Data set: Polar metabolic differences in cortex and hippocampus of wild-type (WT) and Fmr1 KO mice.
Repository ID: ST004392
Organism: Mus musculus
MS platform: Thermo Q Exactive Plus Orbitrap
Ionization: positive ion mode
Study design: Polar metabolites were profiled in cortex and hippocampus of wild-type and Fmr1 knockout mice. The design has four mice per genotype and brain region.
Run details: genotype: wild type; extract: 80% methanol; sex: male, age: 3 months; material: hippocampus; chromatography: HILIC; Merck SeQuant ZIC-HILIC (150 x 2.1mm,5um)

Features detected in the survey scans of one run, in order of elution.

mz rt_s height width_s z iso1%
105.954 6 3.5e5 6 - -
226.912 6 2.7e5 9 - -
224.914 6 2.5e5 9 - -
98.072 6 2.0e5 6 - -
140.082 6 9.2e4 6 - -
143.040 9 2.4e4 13 - -
146.081 10 4.0e4 70 - -
121.029 13 3.2e4 15 - -
281.247 13 3.0e4 15 - -
214.159 15 3.2e4 19 - -
222.112 15 2.8e4 19 - -
145.979 16 4.3e4 13 - -
168.069 18 4.4e5 6 - -
423.130 18 2.9e5 6 - -
236.027 18 1.6e5 10 - -
158.083 18 9.0e4 7 - -
184.189 18 6.4e4 10 - -
190.012 18 5.9e4 16 - -
531.532 18 5.4e4 15 - -
254.247 18 4.1e4 44 - -
174.055 18 3.9e4 9 - -
134.096 18 3.8e4 7 - -
177.102 18 3.6e4 12 - -
101.071 18 3.3e4 64 - -
208.133 18 3.2e4 15 - -
209.154 18 3.0e4 25 - -
391.284 18 2.8e4 7 - -
153.066 18 2.8e4 25 - -
223.169 18 2.7e4 16 - -
384.039 19 6.6e4 18 - -
131.962 19 6.1e4 13 - -
228.911 19 5.2e4 13 - -
235.206 19 2.7e4 16 - -
162.091 19 2.6e4 15 - -
238.167 21 2.7e4 32 - -
383.330 21 2.5e4 10 - -
82.066 21 2.3e4 10 - -
119.086 22 4.3e5 10 - -
212.105 22 4.5e4 15 - -
108.056 22 2.6e4 9 - -
215.094 26 3.2e4 22 - -
214.216 26 3.1e4 26 - -
123.040 26 2.4e4 15 - -
144.066 26 2.4e4 13 - -
330.073 26 2.3e4 7 - -
437.165 28 2.0e5 7 - -
444.404 28 1.9e5 23 - -
436.170 28 8.6e4 6 - -
74.099 28 5.0e4 22 - -
465.196 28 4.0e4 31 - -
186.124 28 3.2e4 13 - -
179.118 28 2.9e4 23 - -
284.331 29 2.9e4 18 - -
164.115 29 2.9e4 19 - -
202.107 29 2.8e4 12 - -
185.082 29 2.6e4 16 - -
75.056 31 3.1e4 66 - -
168.102 31 2.7e4 10 - -
118.082 32 6.1e4 60 - -
195.113 32 3.6e4 29 - -
133.086 32 3.2e4 32 - -
194.137 32 2.4e4 22 - -
278.038 34 7.0e5 6 - -
105.954 34 6.9e5 6 - -
172.112 34 6.2e5 13 - -
224.914 34 5.4e5 7 - -
183.186 34 5.1e5 13 - -
382.041 34 4.7e5 7 - -
435.167 34 4.5e5 6 - -
226.913 34 4.1e5 9 - -
114.128 34 3.5e5 16 - -
423.130 34 2.8e5 6 1 18
280.036 34 2.8e5 6 - -
243.185 34 2.7e5 13 - -
290.074 34 2.6e5 6 - -
236.028 34 2.6e5 6 - -
409.271 34 2.6e5 13 - -
411.094 34 2.6e5 6 - -
115.087 34 2.5e5 37 - -
369.083 34 2.3e5 10 - -
274.097 34 2.2e5 7 - -
131.064 34 2.2e5 20 - -
200.143 34 2.1e5 6 - -
143.118 34 2.0e5 19 - -
121.966 34 1.8e5 7 - -
381.120 34 1.8e5 12 - -
198.128 34 1.7e5 39 - -
129.048 34 1.6e5 10 - -
99.092 34 1.6e5 19 - -
85.076 34 1.4e5 13 - -
133.076 34 1.3e5 12 - -
238.026 34 1.3e5 10 - -
413.092 34 1.3e5 6 - -
327.073 34 1.3e5 12 - -
213.138 34 1.2e5 7 - -
141.139 34 1.1e5 19 - -
101.108 34 1.1e5 18 - -
276.095 34 1.1e5 7 - -
159.075 34 1.0e5 19 - -
221.034 34 9.7e4 4 - -
229.170 34 9.7e4 20 - -
123.964 34 7.6e4 7 - -
130.065 34 7.3e4 16 - -
84.081 34 6.8e4 75 - -
129.139 34 6.5e4 32 - -
203.121 34 5.8e4 23 - -
170.060 34 5.7e4 37 - -
256.169 34 5.6e4 29 - -
138.055 34 5.5e4 22 - -
394.300 34 5.4e4 15 - -
171.142 34 5.4e4 19 - -
154.065 34 5.1e4 28 - -
166.072 34 4.8e4 25 - -
231.149 34 4.7e4 13 - -
355.104 34 4.4e4 13 - -
164.093 34 4.2e4 10 - -
143.081 34 4.0e4 47 - -
167.118 34 3.7e4 15 - -
201.204 34 3.5e4 31 - -
264.195 34 3.4e4 22 - -
242.248 34 3.2e4 18 - -
260.193 34 3.2e4 47 - -
206.117 34 3.0e4 6 - -
146.154 34 2.9e4 28 - -
187.144 34 2.8e4 18 - -
73.077 35 1.7e5 22 - -
212.105 35 4.6e4 29 - -
151.061 35 4.2e4 19 - -
325.143 35 3.7e4 48 - -
274.274 35 3.3e4 41 - -
209.190 35 3.0e4 34 - -
251.054 35 2.9e4 15 - -
421.173 35 2.8e4 19 - -
127.062 35 2.8e4 31 - -
536.165 35 2.7e4 18 - -
192.102 37 2.8e4 9 - -
181.097 37 2.6e4 15 - -
161.132 37 2.6e4 37 - -
252.048 38 3.1e4 34 - -
550.628 40 3.3e4 41 - -
79.042 40 3.1e4 10 - -
281.247 40 2.5e4 28 - -
232.083 41 5.2e4 19 - -
136.087 41 4.7e4 63 - -
140.107 41 3.5e4 50 - -
531.532 41 3.4e4 7 - -
140.070 41 3.1e4 26 - -
226.912 42 2.9e5 6 - -
302.128 42 5.2e4 16 - -
103.087 42 3.6e4 47 - -
174.112 42 3.0e4 10 - -
178.086 42 2.3e4 20 - -
280.263 45 3.4e4 9 - -
88.079 45 2.7e4 18 - -
168.138 47 3.8e4 42 - -
219.185 47 2.9e4 38 - -
278.038 48 4.8e5 9 - -
280.036 48 2.2e5 13 - -
236.028 48 1.7e5 9 - -
246.133 48 2.3e4 23 - -
411.094 50 1.7e5 9 - -
369.083 50 1.5e5 9 - -
371.081 50 7.9e4 9 - -
329.071 50 6.2e4 26 - -
171.157 50 4.9e4 34 - -
202.107 50 3.3e4 37 - -
271.226 50 3.1e4 34 - -
238.167 50 2.8e4 16 - -
87.064 50 2.6e4 41 - -
204.138 50 2.6e4 26 - -
435.167 51 3.6e5 10 1 22
423.130 51 2.7e5 7 - -
425.128 51 1.2e5 7 - -
142.159 51 3.9e4 51 - -
214.159 51 3.6e4 29 - -
170.060 51 3.0e4 9 - -
148.087 51 3.0e4 12 - -
124.112 51 2.4e4 12 - -
105.954 53 2.9e5 12 - -
224.914 53 2.2e5 13 - -
222.112 53 4.6e4 45 - -
228.911 53 4.5e4 6 - -
136.084 53 2.9e4 19 - -
103.956 54 5.9e5 12 - -
226.913 54 1.8e5 13 - -
217.107 54 6.1e4 63 - -
203.052 54 3.4e4 23 - -
167.081 54 3.2e4 39 - -
173.081 54 2.8e4 19 - -
186.124 54 2.7e4 39 - -
167.118 56 3.6e4 29 - -
102.055 56 3.5e4 26 - -
109.065 56 2.0e4 18 - -
153.066 57 2.5e4 16 - -
399.250 60 3.2e4 34 - -
235.080 61 3.5e4 35 - -
176.107 61 2.6e4 9 - -
163.098 61 2.4e4 20 - -
130.154 63 4.8e4 19 - -
391.283 63 3.4e4 22 - -
168.102 64 3.4e4 26 - -
187.144 64 2.7e4 23 - -
295.226 64 2.5e4 18 - -
212.105 66 4.7e4 13 - -
274.274 66 2.5e4 13 - -
115.112 66 2.2e4 15 - -
136.084 67 2.7e4 16 - -
198.149 67 2.6e4 19 - -
183.186 69 4.6e5 6 - -
105.954 69 4.0e5 6 - -
278.038 69 3.9e5 6 - -
224.914 69 3.6e5 6 - -
226.912 69 3.4e5 6 - -
139.123 69 2.7e5 15 - -
274.097 69 2.2e5 6 - -
290.074 69 2.1e5 12 - -
280.036 69 1.9e5 6 - -
74.072 69 1.7e5 10 - -
121.966 69 1.6e5 9 - -
382.041 69 8.4e4 9 - -
131.962 69 8.0e4 7 - -
123.965 69 6.5e4 18 - -
145.979 69 6.2e4 13 - -
190.050 69 5.1e4 16 - -
410.274 69 5.1e4 10 - -
137.107 69 4.5e4 19 - -
112.095 69 4.4e4 38 - -
160.076 69 4.2e4 15 - -
137.065 69 4.0e4 16 - -
166.072 69 3.5e4 16 - -
264.196 69 3.3e4 19 - -
176.143 69 3.1e4 16 - -
283.175 69 3.0e4 12 - -
151.061 69 2.9e4 13 - -
97.040 69 2.8e4 34 - -
134.118 69 2.8e4 26 - -
251.054 69 2.8e4 25 - -
146.154 69 2.8e4 15 - -
130.163 70 4.5e4 9 - -
98.060 70 3.8e4 23 - -
256.169 70 3.7e4 10 - -
266.284 70 3.6e4 10 - -
123.040 70 3.3e4 22 - -
144.066 70 2.8e4 20 - -
121.065 70 2.8e4 22 - -
181.060 70 2.6e4 15 - -
96.081 72 5.5e4 42 - -
167.107 72 3.7e4 58 - -
177.127 72 3.0e4 29 - -
172.112 75 6.5e5 6 1 11
435.167 75 3.5e5 6 - -
191.085 75 2.4e5 6 - -
423.130 75 2.4e5 6 - -
411.094 75 2.1e5 10 - -
369.083 75 1.9e5 6 - -
149.074 75 1.8e5 6 - -
200.143 75 1.8e5 7 - -
381.120 75 1.7e5 6 - -
437.165 75 1.7e5 6 - -
425.128 75 1.2e5 6 - -
327.073 75 1.2e5 6 - -
463.198 75 6.6e4 6 - -
203.121 75 6.2e4 31 - -
106.065 75 4.4e4 19 - -
214.159 75 4.4e4 9 - -
118.091 75 4.4e4 7 - -
118.083 75 4.1e4 18 - -
148.112 75 4.1e4 10 - -
208.133 75 3.2e4 9 - -
120.091 75 3.2e4 20 - -
550.627 75 3.1e4 6 - -
280.263 75 3.0e4 26 - -
108.056 75 2.5e4 25 - -
421.173 75 2.3e4 19 - -
285.200 75 2.3e4 9 - -
242.247 75 2.2e4 10 - -
444.404 76 1.4e5 15 - -
237.196 76 4.2e4 54 - -
131.156 76 3.9e4 22 - -
252.048 76 3.9e4 20 - -
106.087 76 3.8e4 28 - -
271.143 78 7.0e4 34 - -
118.083 78 5.0e4 53 - -
196.080 78 2.4e4 9 - -
520.355 82 4.7e5 9 1 35
614.441 82 2.8e5 4 - -
856.510 82 1.7e5 13 1 82
73.827 82 1.4e5 7 - -
806.541 82 1.4e5 7 - -
771.516 82 9.0e4 7 - -
808.559 83 7.3e5 9 1 47
744.598 83 6.6e5 11 1 45
710.592 83 6.6e5 28 1 50
708.511 83 6.4e5 13 1 47
884.542 83 5.7e5 11 - -
808.512 83 5.2e5 13 1 44
736.542 83 3.5e5 11 - -
880.511 83 3.3e5 11 1 65
792.605 83 3.2e5 6 1 51
558.379 83 3.1e5 11 - -
810.680 83 2.8e5 19 1 53
749.532 83 2.7e5 11 1 42
784.512 83 2.6e5 13 1 40
564.535 83 2.3e5 26 1 40
313.273 83 2.2e5 41 - -
419.234 83 1.9e5 10 - -
700.572 83 1.9e5 11 1 51
824.554 83 1.8e5 11 1 47
575.503 83 1.7e5 9 - -
900.521 83 1.6e5 7 - -
858.523 83 1.6e5 11 - -
597.488 83 1.6e5 9 - -
780.528 83 1.5e5 9 - -
792.670 83 1.3e5 14 - -
740.544 83 1.3e5 10 - -
682.561 83 1.2e5 9 - -
708.577 83 1.1e5 16 - -
932.513 83 1.0e5 6 - -
93.172 83 9.8e4 7 - -
269.226 83 9.3e4 9 - -
892.654 83 9.3e4 14 - -
363.172 83 9.3e4 9 - -
511.286 83 9.3e4 9 - -
551.503 85 7.2e5 11 1 41
93.060 85 4.6e5 13 - -
810.526 85 4.0e5 13 1 43
623.503 85 3.7e5 13 1 51
603.534 85 3.1e5 14 1 43
385.273 85 2.3e5 34 - -
92.947 85 2.2e5 13 - -
489.313 85 2.2e5 10 - -
572.358 85 2.0e5 13 - -
782.649 85 2.0e5 20 1 72
598.488 85 2.0e5 11 - -
850.522 85 1.7e5 9 - -
528.313 85 1.7e5 9 - -
800.660 85 1.6e5 31 1 59
549.488 85 1.5e5 9 - -
546.342 85 1.5e5 11 - -
817.576 85 1.4e5 9 - -
786.525 85 1.4e5 13 - -
610.184 85 1.2e5 14 - -
613.519 85 1.0e5 11 - -
722.502 85 9.8e4 14 - -
98.618 85 9.2e4 11 - -
724.571 85 9.0e4 7 - -
756.632 85 8.1e4 6 - -
723.512 85 8.0e4 7 - -
496.421 85 7.9e4 11 - -
149.096 86 7.0e5 36 1 13
766.559 86 5.9e5 11 1 41
73.828 86 4.4e5 9 - -
351.180 86 3.7e5 17 1 27
341.305 86 3.1e5 38 - -
473.318 86 3.0e5 10 - -
607.390 86 3.0e5 11 1 43
386.341 86 2.9e5 13 1 27
467.279 86 2.3e5 14 1 38
515.328 86 2.2e5 10 - -
679.448 86 2.0e5 10 1 53
75.608 86 1.9e5 11 - -
100.509 86 1.9e5 13 - -
760.512 86 1.9e5 11 1 53
73.715 86 1.9e5 10 - -
526.411 86 1.6e5 14 - -
499.333 86 1.5e5 10 - -
647.422 86 1.3e5 9 - -
367.175 86 1.3e5 24 - -
900.560 86 1.2e5 9 - -
87.615 86 1.2e5 13 - -
696.474 86 1.1e5 9 - -
468.389 86 1.1e5 13 - -
90.282 86 1.1e5 11 - -
410.435 86 1.1e5 10 - -
440.267 86 1.1e5 11 - -
754.619 86 1.0e5 11 - -
438.379 86 1.0e5 11 - -
100.621 86 9.8e4 10 - -
422.384 86 9.7e4 11 - -
75.720 86 9.5e4 7 - -
84.725 86 9.2e4 11 - -
684.203 86 9.1e4 13 - -
223.064 86 9.0e4 9 - -
513.349 86 9.0e4 9 - -
702.436 86 8.7e4 11 - -
378.358 86 8.3e4 7 - -
115.054 86 8.1e4 9 - -
117.070 86 7.7e4 14 - -
808.666 86 7.5e4 7 - -
412.415 86 7.3e4 10 - -
891.642 86 7.3e4 11 - -
147.080 88 6.6e5 28 - -
340.357 88 5.6e5 18 - -
424.451 88 4.6e5 18 1 38
517.280 88 4.1e5 17 1 30
354.373 88 3.7e5 21 - -
427.251 88 2.6e5 11 - -
442.404 88 2.1e5 20 - -
384.383 88 1.8e5 17 - -
428.355 88 1.4e5 20 - -
